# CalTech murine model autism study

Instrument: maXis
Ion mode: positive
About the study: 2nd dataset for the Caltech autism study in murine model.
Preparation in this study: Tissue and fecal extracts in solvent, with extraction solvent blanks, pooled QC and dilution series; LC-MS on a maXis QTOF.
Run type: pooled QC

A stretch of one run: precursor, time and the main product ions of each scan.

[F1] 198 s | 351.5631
MZ = 287.0434; 238.0536; 181.0601; 130.0508; 283.0909; 162.0211; 205.0295; 272.0587; 210.0298; 237.0177; 331.0460; 257.0789; 185.0348; 191.0186; 204.0666; 155.0837; 198.9862; 271.0673; 321.8362; 161.9928; 288.0311; 110.0696; 136.9344; 197.1273; 211.0653; 306.0494; 320.0573; 141.1107
INTENSITY = 999; 904; 704; 673; 662; 589; 568; 536; 526; 515; 494; 484; 421; 421; 400; 389; 379; 379; 379; 358; 358; 347; 347; 347; 347; 347; 347; 337

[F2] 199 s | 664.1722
MZ = 664.1730; 566.1988; 437.1511; 567.2006; 177.0346; 231.0442; 439.1483; 335.0820; 261.1267; 535.1366; 131.0418; 155.0431; 130.0291; 497.1188; 438.1503; 568.1867; 184.0919; 175.0543; 292.0892; 503.1670; 566.1216; 306.0693; 325.0990; 357.0870; 136.0616; 523.5863; 536.1233; 589.1356
INTENSITY = 999; 224; 212; 113; 112; 81; 51; 38; 34; 32; 32; 31; 31; 31; 29; 28; 27; 24; 24; 22; 22; 21; 21; 21; 21; 21; 21; 21

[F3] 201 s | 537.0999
MZ = 537.0991; 136.0621; 508.0042; 428.0341; 437.1537; 177.0325; 429.0490; 464.1282; 509.0032; 159.0584; 261.1258; 438.1553; 335.1312; 184.1005; 293.1031; 411.0333; 227.1496; 145.0592; 119.0388; 142.0871; 535.0673; 339.0782; 114.0341; 312.0427; 335.0843; 410.0201; 175.0568; 362.0956
INTENSITY = 999; 760; 589; 367; 305; 201; 137; 128; 112; 100; 89; 78; 75; 75; 72; 67; 58; 53; 50; 50; 50; 48; 46; 45; 45; 43; 38; 38

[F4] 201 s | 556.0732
MZ = 556.0735; 136.0625; 429.0172; 491.5450; 363.0635; 410.0342; 177.0331; 428.0388; 502.0648; 497.1143; 344.0282; 129.9631; 530.0485; 375.1152; 428.9029; 504.0643; 173.0075; 137.0669; 312.0446; 411.0200; 481.1844; 403.6825; 464.0286; 484.9066; 247.0684; 265.0956; 465.0701; 178.0355
INTENSITY = 999; 723; 172; 155; 113; 107; 101; 98; 95; 88; 86; 83; 69; 68; 66; 66; 64; 63; 61; 59; 59; 57; 57; 57; 56; 56; 56; 54

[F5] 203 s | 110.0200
MZ = 87.0056; 96.0124; 86.9888; 98.0152; 77.9975; 86.0055
INTENSITY = 999; 598; 299; 290; 273; 196

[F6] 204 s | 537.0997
MZ = 136.0620; 508.0023; 537.0991; 437.1539; 428.0359; 464.1235; 472.5703; 509.0088; 261.1261; 231.0398; 293.1010; 438.1498; 510.0112; 177.0301; 184.0953; 535.2499; 178.0314; 341.0925; 473.5686; 429.0312; 529.6989; 244.0462; 307.0803; 348.0762; 264.0575; 446.1418; 208.0460; 227.1172
INTENSITY = 999; 441; 430; 215; 160; 144; 111; 108; 98; 81; 81; 74; 60; 59; 59; 51; 50; 48; 47; 45; 43; 40; 40; 39; 37; 37; 36; 36

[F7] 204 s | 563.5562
MZ = 136.0610; 428.0388; 563.5490; 507.9935; 394.0104; 137.0639; 390.0093; 472.5285; 314.0323; 315.0447; 473.0432; 561.9305; 335.0132; 395.0077; 199.1065; 431.9170; 518.0450; 312.0459; 328.0218; 166.9418; 512.1760; 230.9863; 317.0298; 442.5133; 330.0623; 144.0877; 463.9414; 132.0294
INTENSITY = 999; 308; 257; 200; 116; 113; 113; 104; 102; 102; 97; 90; 89; 87; 82; 82; 82; 80; 80; 76; 76; 75; 75; 71; 70; 66; 66; 63

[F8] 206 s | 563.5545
MZ = 136.0619; 428.0324; 563.5536; 508.0017; 314.0381; 312.0499; 394.0078; 555.0410; 561.9249; 229.9786; 313.0562; 159.0560; 415.8024; 522.9964; 532.0695; 209.0289; 410.0288; 186.1275; 395.0149; 463.9575; 429.0409; 142.0874; 280.1390; 315.0510; 464.1298; 377.1616; 168.9652; 147.1335
INTENSITY = 999; 422; 352; 266; 239; 157; 135; 98; 90; 88; 83; 77; 77; 77; 77; 74; 72; 70; 70; 70; 69; 67; 67; 67; 67; 65; 63; 62

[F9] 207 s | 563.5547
MZ = 136.0610; 563.5573; 428.0367; 508.0077; 314.0371; 463.9474; 393.9979; 312.0491; 499.0268; 261.1312; 142.0331; 246.9847; 168.0714; 245.0954; 246.0975; 231.0421; 257.9753; 260.1158; 348.8578; 250.8869; 296.9994; 519.0526; 330.0580; 192.0657; 268.1312; 411.0239; 432.8929; 509.0010
INTENSITY = 999; 898; 419; 352; 220; 216; 208; 184; 119; 117; 107; 103; 101; 101; 97; 95; 95; 95; 95; 91; 91; 89; 85; 83; 81; 77; 77; 77

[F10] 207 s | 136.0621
MZ = 136.0611; 120.0382; 119.0327
INTENSITY = 999; 119; 104

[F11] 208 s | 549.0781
MZ = 549.0837; 136.0618; 312.0664; 179.0490; 176.9932; 526.9988; 508.0128; 420.0487; 253.0453; 457.1090; 500.0988; 531.9666; 538.1003; 546.0667; 330.0608; 360.1160; 385.0746; 288.0635; 159.0673; 240.0819; 318.1857; 182.1028; 544.5881; 137.0625; 366.3537; 428.0410; 429.9973; 498.5099
INTENSITY = 999; 509; 229; 188; 173; 166; 159; 151; 144; 144; 144; 136; 136; 136; 133; 133; 133; 129; 125; 122; 122; 118; 118; 114; 114; 114; 114; 114

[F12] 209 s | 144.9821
MZ = 131.9616; 121.9680; 144.9816; 129.0535; 133.9643; 129.0108; 104.0013; 131.0043; 140.0213; 102.9601; 101.0230
INTENSITY = 999; 688; 605; 430; 145; 123; 110; 92; 79; 75; 61

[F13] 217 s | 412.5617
MZ = 136.0619; 348.0722; 136.9296; 299.0545; 186.1233; 343.0612; 299.1371; 137.0530; 268.1032; 397.0804; 397.0215; 187.0782; 298.1314; 361.8188; 398.2113; 312.0726; 186.9453; 210.9706; 337.0623; 395.8699; 81.0322; 130.0382; 300.0282; 362.7203; 168.0057; 196.0898; 255.9396; 401.0242
INTENSITY = 999; 143; 130; 59; 56; 52; 48; 46; 46; 46; 44; 41; 41; 41; 41; 38; 37; 37; 37; 37; 36; 36; 36; 36; 34; 34; 34; 34

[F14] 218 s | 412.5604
MZ = 136.0615; 348.0691; 137.0629; 299.0427; 119.0376; 397.0161; 118.9175; 246.0657; 397.7299; 138.0606; 397.9624; 213.0938; 343.1987; 212.9762; 341.0461; 217.9338; 295.0500; 335.1276; 199.1072; 331.9737; 267.0619; 97.0257; 234.0983; 290.8708; 306.0783; 350.0319; 335.0866; 343.9094
INTENSITY = 999; 264; 174; 88; 67; 67; 50; 49; 41; 40; 37; 35; 35; 33; 33; 32; 32; 32; 30; 30; 29; 28; 28; 27; 27; 27; 26; 26

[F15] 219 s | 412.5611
MZ = 136.0615; 348.0699; 137.0647; 410.0225; 397.0146; 359.0681; 120.0795; 136.9283; 341.0572; 178.9376; 307.0781; 405.2329; 155.0852; 157.0495; 199.1099; 209.0454; 379.0059; 410.1004; 326.9396; 404.1669; 285.0942; 166.0918; 280.0543; 307.1570; 81.0344; 197.0050; 203.0845; 332.0862
INTENSITY = 999; 206; 105; 74; 72; 71; 55; 55; 49; 48; 43; 42; 41; 39; 39; 39; 39; 39; 38; 38; 37; 36; 36; 36; 34; 34; 34; 34

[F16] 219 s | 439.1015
MZ = 439.1026; 136.0611; 131.0841; 175.0774; 396.0867; 415.2032; 243.1014; 197.0959; 292.2039; 348.0681; 261.1213; 428.2391; 130.9945; 86.1008; 352.1136; 137.0710; 129.0995; 185.0958; 196.0864; 288.9635; 380.9969; 359.1389; 395.0607; 130.0555; 140.9955; 132.0349; 205.0661; 244.1409
INTENSITY = 999; 852; 350; 227; 213; 204; 189; 175; 175; 175; 161; 161; 156; 151; 151; 147; 142; 142; 142; 142; 142; 137; 137; 133; 133; 128; 128; 128

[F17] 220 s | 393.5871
MZ = 136.0614; 348.0711; 243.0878; 359.1429; 173.0728; 200.0844; 349.0644; 216.0302; 178.0671; 183.0879; 214.1002; 341.1245; 137.0649; 285.0930; 330.0666; 379.0674; 392.0594; 213.0883; 328.1100; 184.0891; 348.0221; 149.0540; 377.1413; 306.1497; 172.0992; 213.9871; 257.1107; 121.0677
INTENSITY = 999; 513; 87; 52; 38; 38; 38; 37; 33; 33; 33; 31; 29; 29; 28; 28; 28; 26; 25; 24; 24; 23; 23; 23; 22; 22; 22; 21

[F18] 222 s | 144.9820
MZ = 121.9665; 144.9833; 131.9643; 104.0066; 128.0729; 76.9962; 84.9581; 123.9944; 123.9652; 105.9556; 99.0402; 102.0273; 125.9833; 122.0197; 116.0027; 141.0126
INTENSITY = 999; 779; 444; 186; 160; 123; 116; 116; 93; 89; 86; 78; 75; 71; 63; 63

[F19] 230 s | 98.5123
MZ = 87.0034; 96.0076; 86.0075
INTENSITY = 999; 588; 547

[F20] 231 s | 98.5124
MZ = 87.0143; 96.0082; 90.9405; 87.0084
INTENSITY = 999; 942; 771; 742

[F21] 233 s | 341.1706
MZ = 341.1711; 162.0562; 136.0750; 264.0802; 201.1230; 144.1021; 282.0863; 164.0683; 219.0189; 265.0955; 213.0188; 154.0856; 167.0725; 231.0950; 245.2139; 155.0348; 204.9784; 210.1474; 163.0728; 157.0125; 320.0205; 323.1291; 170.0811; 256.1456; 184.0954; 86.0985; 255.0068; 339.1748
INTENSITY = 999; 107; 104; 102; 85; 83; 82; 76; 69; 66; 58; 53; 46; 45; 45; 43; 43; 43; 42; 40; 40; 40; 39; 39; 37; 36; 36; 36

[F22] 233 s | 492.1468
MZ = 492.1521; 339.0521; 167.0504; 345.0937; 210.0113; 199.0700; 145.0620; 177.0316; 264.0282; 83.0547; 483.7176; 489.2864; 489.9431; 435.7830; 179.0487; 159.1196; 209.1327; 416.0409; 363.0764; 340.0604; 294.0684; 316.0290; 475.1494; 356.1354; 436.2100; 489.7009; 141.1040; 274.1052
INTENSITY = 999; 660; 283; 225; 219; 211; 172; 156; 153; 140; 122; 122; 122; 116; 114; 108; 108; 108; 100; 98; 95; 92; 92; 90; 90; 90; 87; 87

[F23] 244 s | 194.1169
MZ = 194.1140; 135.0417; 171.9867; 165.0077; 173.9845; 152.9470; 171.8726; 176.0054; 148.0312; 120.0820; 153.0900; 172.0551; 128.9863; 98.9739; 100.9886; 153.0180; 114.9692
INTENSITY = 999; 281; 207; 147; 134; 129; 129; 129; 124; 115; 115; 110; 101; 97; 92; 92; 78

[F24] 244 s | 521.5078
MZ = 475.1252; 498.4934; 519.2781; 400.0168; 498.4543; 518.2482; 355.1990; 398.1518; 115.0918; 305.9302; 472.5789; 310.0643; 489.2060; 392.1264; 262.0379; 244.9142; 317.0575; 516.0982; 519.8422; 146.0562; 351.2119; 136.0790; 337.9534; 519.1138; 179.0451; 507.4999; 518.5696; 519.2267
INTENSITY = 999; 497; 457; 240; 213; 213; 204; 186; 182; 178; 178; 173; 173; 169; 164; 160; 160; 155; 155; 151; 151; 146; 146; 146; 142; 142; 142; 142

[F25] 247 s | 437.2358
MZ = 437.2337; 120.0817; 199.0729; 401.2399; 297.1067; 400.0929; 244.1310; 184.1213; 373.7215; 391.9084; 368.1803; 394.4735; 419.7070; 386.1658; 413.9445; 142.0890; 306.0350; 307.1277; 350.2067; 369.1309; 131.1179; 269.9959; 308.0838; 341.0890; 433.2382; 85.0479; 186.0909; 195.0726
INTENSITY = 999; 224; 156; 114; 110; 107; 105; 96; 89; 89; 84; 84; 84; 79; 79; 75; 72; 70; 70; 65; 63; 63; 63; 63; 63; 61; 61; 61

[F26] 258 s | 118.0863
MZ = 118.0864; 103.9356
INTENSITY = 999; 54

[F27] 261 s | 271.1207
MZ = 234.1499; 179.0532; 216.1422; 148.0776; 116.0151; 164.1098; 217.1451; 163.0977; 203.9801; 84.0462; 156.0830; 158.9615; 174.0874; 212.9860; 162.0225; 172.0728; 191.0077; 193.9969; 162.0887; 235.1539; 251.2049; 251.1216; 162.1085; 173.0843; 236.1634; 137.0861; 133.0516; 150.0938
INTENSITY = 999; 400; 310; 234; 217; 193; 186; 165; 124; 117; 117; 110; 110; 110; 103; 103; 103; 103; 100; 100; 96; 93; 90; 90; 90; 86; 83; 83

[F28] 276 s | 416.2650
MZ = 416.2660; 235.1000; 281.9628; 144.1030; 411.7738; 137.9873; 375.2259; 392.2052; 132.0419; 386.1305; 142.9680; 179.0506; 238.8942; 396.2424; 269.1024; 240.1290; 271.0610; 298.1903; 309.1556; 195.1343; 100.0756; 340.0453; 359.1439; 363.2260; 402.7191; 86.0959; 89.0610; 145.9784
INTENSITY = 999; 103; 101; 96; 93; 84; 81; 81; 79; 74; 71; 69; 69; 69; 66; 64; 64; 64; 64; 62; 59; 59; 59; 59; 59; 57; 57; 57

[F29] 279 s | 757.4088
MZ = 383.2259; 284.1628; 757.4111; 625.3565; 496.3152; 754.0502; 256.1707; 130.1091; 754.3938; 627.3619; 185.0945; 227.0771; 468.9859; 226.1129; 474.2565; 194.1330; 494.2713; 706.2355; 120.0815; 707.7817; 394.2089; 626.3795; 670.7075; 739.3276; 185.1645; 428.1592; 755.4307; 244.9608
INTENSITY = 999; 672; 637; 480; 331; 256; 249; 242; 235; 188; 178; 167; 167; 156; 153; 142; 142; 139; 135; 135; 132; 132; 132; 132; 128; 128; 128; 124

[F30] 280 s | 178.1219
MZ = 178.1243; 116.9896; 98.9739; 91.0529; 137.0959; 145.0683; 130.0451; 119.0391; 117.0712; 155.0522; 131.0838; 154.9994; 155.9720
INTENSITY = 999; 126; 109; 98; 91; 81; 77; 70; 67; 67; 63; 56; 46
